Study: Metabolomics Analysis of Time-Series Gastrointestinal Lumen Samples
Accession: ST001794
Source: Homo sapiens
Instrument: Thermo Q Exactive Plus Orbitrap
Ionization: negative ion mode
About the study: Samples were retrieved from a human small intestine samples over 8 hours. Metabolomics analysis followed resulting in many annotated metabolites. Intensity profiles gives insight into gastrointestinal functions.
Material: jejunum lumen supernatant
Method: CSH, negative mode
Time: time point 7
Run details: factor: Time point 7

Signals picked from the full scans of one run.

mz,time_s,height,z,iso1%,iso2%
634.5213,418,2.5e5,1,44,41
212.1025,418,1.5e5,-,-,-
213.1324,418,1.4e5,-,-,-
344.9783,418,1.3e5,-,-,-
658.5662,418,4.9e5,1,43,-
316.1031,418,1.4e5,-,-,-
215.0669,418,8.5e4,-,-,-
211.2266,420,2.7e5,-,-,-
276.9421,420,1.1e5,-,-,-
297.1520,420,1.0e5,-,-,-
381.0081,421,9.3e4,-,-,-
286.9109,421,3.2e5,-,-,-
527.4453,421,1.1e5,-,-,-
215.0811,422,1.2e5,-,-,-
374.8933,422,1.1e5,-,-,-
146.0233,422,1.1e5,-,-,-
652.5871,423,1.2e5,-,-,-
213.0148,423,1.1e5,-,-,-
628.5427,423,2.9e5,-,-,-
630.5411,423,1.1e5,-,-,-
437.4352,425,1.3e5,-,-,-
157.0855,425,1.1e5,-,-,-
139.0055,425,3.8e5,-,-,-
135.0341,425,2.3e5,-,-,-
702.5792,425,1.7e5,-,-,-
629.5462,426,1.1e5,-,-,-
690.5792,426,1.2e5,-,-,-
213.0890,427,2.0e5,-,-,-
215.0810,427,1.2e5,-,-,-
860.6370,428,1.4e5,-,-,-
680.5739,429,1.3e5,-,-,-
146.9644,429,1.1e5,-,-,-
212.0993,429,1.8e5,-,-,-
654.5585,429,1.2e5,-,-,-
213.0217,430,1.5e5,-,-,-
396.9295,430,1.3e5,-,-,-
137.0258,430,1.2e5,-,-,-
212.9263,431,3.0e5,-,-,-
211.2259,431,2.8e5,-,-,-
426.9321,431,1.7e5,-,-,-
